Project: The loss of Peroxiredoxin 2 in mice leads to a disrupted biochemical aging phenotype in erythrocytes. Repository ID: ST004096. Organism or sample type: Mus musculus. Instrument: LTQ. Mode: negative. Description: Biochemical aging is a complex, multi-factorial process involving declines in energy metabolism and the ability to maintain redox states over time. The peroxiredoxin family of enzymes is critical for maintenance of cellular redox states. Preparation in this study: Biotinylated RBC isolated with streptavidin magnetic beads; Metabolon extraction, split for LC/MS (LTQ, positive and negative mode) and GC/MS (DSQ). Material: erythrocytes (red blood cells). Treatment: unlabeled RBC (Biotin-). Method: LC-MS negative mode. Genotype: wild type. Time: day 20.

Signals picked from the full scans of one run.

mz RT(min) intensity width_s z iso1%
321.5 6.10 4.5e3 7 - -
705.3 6.10 4.4e3 2 - -
708.0 6.10 4.1e3 7 - -
388.4 6.10 3.3e3 4 - -
323.4 6.10 3.2e3 15 - -
384.1 6.10 3.1e3 3 - -
884.4 6.11 1.5e4 3 - -
848.3 6.11 1.2e4 5 - -
889.2 6.11 8.0e3 2 1 47
239.2 6.11 6.7e3 9 - -
637.7 6.11 6.7e3 12 - -
315.5 6.11 6.0e3 2 - -
668.8 6.11 5.2e3 4 - -
679.6 6.11 4.7e3 5 - -
428.0 6.11 4.5e3 4 - -
607.7 6.11 4.4e3 5 - -
581.5 6.11 3.6e3 3 - -
768.6 6.11 3.2e3 3 - -
373.1 6.11 1.4e4 4 - -
264.3 6.11 1.1e4 6 - -
141.2 6.11 9.7e3 43 - -
622.7 6.11 8.7e3 8 - -
443.0 6.11 7.0e3 2 - -
476.9 6.11 6.1e3 7 - -
695.6 6.11 5.8e3 7 - -
437.4 6.11 5.8e3 4 - -
818.6 6.11 5.8e3 2 - -
688.3 6.11 5.0e3 2 - -
562.5 6.11 4.9e3 5 - -
611.2 6.11 4.8e3 4 - -
385.4 6.11 4.6e3 5 - -
710.5 6.11 4.0e3 4 - -
651.7 6.11 4.0e3 7 - -
902.0 6.11 4.0e3 4 - -
274.3 6.11 3.4e3 3 - -
490.9 6.11 3.4e3 2 - -
675.8 6.11 3.3e3 2 - -
207.2 6.12 9.2e3 14 - -
338.5 6.12 7.0e3 9 - -
680.6 6.12 6.1e3 4 - -
693.7 6.12 5.4e3 4 - -
430.0 6.12 5.1e3 3 - -
825.3 6.12 5.1e3 1 - -
692.5 6.12 4.6e3 7 - -
706.7 6.12 4.6e3 9 - -
302.2 6.12 4.5e3 9 - -
449.4 6.12 3.4e3 6 - -
473.5 6.12 1.0e4 7 - -
358.5 6.12 8.9e3 7 - -
360.5 6.12 5.8e3 8 - -
389.3 6.12 5.1e3 4 - -
707.2 6.12 4.4e3 3 - -
928.3 6.12 2.8e3 4 - -
835.5 6.13 1.4e4 10 - -
328.5 6.13 1.2e4 5 - -
381.5 6.13 1.2e4 5 - -
807.2 6.13 7.7e3 4 - -
879.3 6.13 7.0e3 4 - -
749.9 6.13 6.0e3 8 - -
780.4 6.13 4.1e3 4 - -
902.8 6.13 3.5e3 4 - -
457.5 6.13 3.4e3 5 - -
941.8 6.13 1.9e3 2 - -
883.5 6.14 1.5e4 7 - -
372.3 6.14 1.2e4 8 - -
723.7 6.14 1.0e4 6 - -
804.4 6.14 7.9e3 7 - -
416.3 6.14 6.3e3 3 - -
427.5 6.14 5.5e3 8 - -
140.2 6.14 5.3e3 4 - -
903.7 6.14 5.0e3 9 - -
154.2 6.14 4.8e3 19 - -
748.5 6.14 4.6e3 10 - -
677.6 6.14 3.9e3 7 - -
687.6 6.14 3.9e3 5 - -
676.3 6.14 3.8e3 3 - -
308.7 6.14 3.8e3 8 - -
696.7 6.14 3.5e3 4 - -
322.4 6.14 3.4e3 3 - -
493.7 6.14 3.3e3 7 - -
837.3 6.15 7.0e3 6 - -
822.9 6.15 5.7e3 3 - -
383.4 6.15 4.1e3 4 - -
337.3 6.15 3.9e3 4 - -
379.4 6.15 3.9e3 2 - -
752.5 6.15 2.9e3 4 - -
909.1 6.15 1.9e3 3 - -
329.4 6.15 1.4e4 10 - -
845.0 6.15 1.3e4 7 - -
886.1 6.15 1.2e4 4 - -
325.3 6.15 9.0e3 7 - -
431.4 6.15 6.0e3 4 - -
429.4 6.15 5.3e3 2 - -
610.8 6.15 3.8e3 6 - -
292.2 6.15 3.7e3 3 - -
593.7 6.15 3.3e3 2 - -
349.4 6.15 3.3e3 9 - -
851.4 6.15 2.9e3 4 - -
455.4 6.15 2.6e3 5 - -
298.4 6.16 1.2e4 6 - -
632.6 6.16 8.7e3 6 - -
505.2 6.16 6.6e3 6 - -
654.5 6.16 5.5e3 6 - -
358.1 6.16 5.1e3 3 - -
478.5 6.16 4.5e3 3 - -
705.5 6.16 4.2e3 4 - -
778.7 6.16 4.2e3 7 - -
864.5 6.16 3.4e3 6 - -
703.6 6.16 3.2e3 8 - -
766.5 6.17 1.4e4 10 - -
276.5 6.17 1.3e4 7 - -
393.1 6.17 7.4e3 3 - -
357.4 6.17 7.3e3 4 - -
708.2 6.17 7.1e3 3 - -
882.2 6.17 6.6e3 5 - -
216.3 6.17 4.9e3 7 - -
438.5 6.17 4.5e3 5 - -
463.7 6.17 4.1e3 3 - -
701.4 6.17 3.9e3 4 - -
625.3 6.17 2.2e3 2 - -
152.2 6.17 1.4e4 23 - -
822.0 6.17 1.1e4 4 - -
423.3 6.17 8.3e3 5 - -
312.4 6.17 7.5e3 11 - -
474.6 6.17 7.5e3 13 - -
664.2 6.17 7.2e3 4 - -
708.6 6.17 6.4e3 4 - -
442.3 6.17 5.9e3 5 - -
740.5 6.17 5.3e3 2 - -
413.7 6.17 5.1e3 5 - -
268.3 6.17 4.6e3 8 - -
218.2 6.17 3.9e3 7 - -
901.5 6.17 3.0e3 6 - -
497.1 6.17 2.9e3 2 - -
262.3 6.17 2.4e3 10 - -
886.5 6.18 1.4e4 3 1 50
475.5 6.18 1.1e4 5 - -
872.9 6.18 1.0e4 4 - -
867.3 6.18 7.1e3 7 - -
357.0 6.18 7.0e3 6 - -
633.6 6.18 6.4e3 7 - -
525.9 6.18 6.1e3 3 - -
776.6 6.18 5.2e3 9 - -
535.9 6.18 3.5e3 5 - -
895.4 6.18 3.0e3 2 - -
512.4 6.18 2.8e3 4 - -
862.8 6.19 1.2e4 4 - -
373.7 6.19 1.0e4 3 - -
419.4 6.19 8.2e3 5 - -
114.2 6.19 8.0e3 15 - -
820.3 6.19 8.0e3 2 - -
689.1 6.19 6.8e3 2 1 69
384.6 6.19 5.4e3 2 - -
878.2 6.19 4.5e3 2 - -
521.2 6.19 4.4e3 2 - -
680.2 6.19 3.9e3 2 - -
702.8 6.19 3.5e3 3 - -
738.7 6.19 3.3e3 4 - -
702.0 6.19 3.3e3 4 - -
627.5 6.19 3.1e3 7 - -
674.7 6.19 3.0e3 2 - -
673.7 6.19 2.8e3 4 - -
260.1 6.19 2.6e3 3 - -
110.2 6.19 2.5e3 4 - -
807.6 6.19 9.5e3 4 - -
355.4 6.19 8.4e3 4 - -
477.6 6.19 7.2e3 6 - -
663.7 6.19 6.3e3 9 - -
374.9 6.19 5.8e3 9 - -
382.5 6.19 5.5e3 3 - -
388.9 6.19 5.3e3 3 - -
691.2 6.19 5.0e3 3 - -
453.3 6.19 4.3e3 9 - -
692.2 6.19 4.1e3 3 - -
823.5 6.19 3.9e3 5 - -
306.1 6.19 3.5e3 5 - -
890.0 6.19 2.2e3 2 - -
841.4 6.19 1.9e3 3 - -
791.8 6.20 1.2e4 4 - -
416.8 6.20 1.0e4 2 - -
774.9 6.20 8.9e3 5 - -
775.8 6.20 7.1e3 6 - -
796.3 6.20 6.4e3 5 - -
439.5 6.20 6.0e3 7 - -
366.4 6.20 5.5e3 12 - -
508.1 6.20 4.7e3 4 - -
432.7 6.20 4.2e3 6 - -
716.9 6.20 4.0e3 3 - -
553.5 6.20 3.2e3 9 - -
904.7 6.20 3.0e3 4 - -
315.3 6.21 7.9e3 6 - -
793.6 6.21 7.5e3 6 - -
473.5 6.21 7.2e3 4 - -
371.4 6.21 6.6e3 3 - -
394.9 6.21 6.4e3 2 - -
735.5 6.21 5.5e3 4 - -
363.0 6.21 5.1e3 4 - -
397.5 6.21 4.7e3 4 - -
302.5 6.21 4.4e3 7 - -
606.7 6.21 4.4e3 9 - -
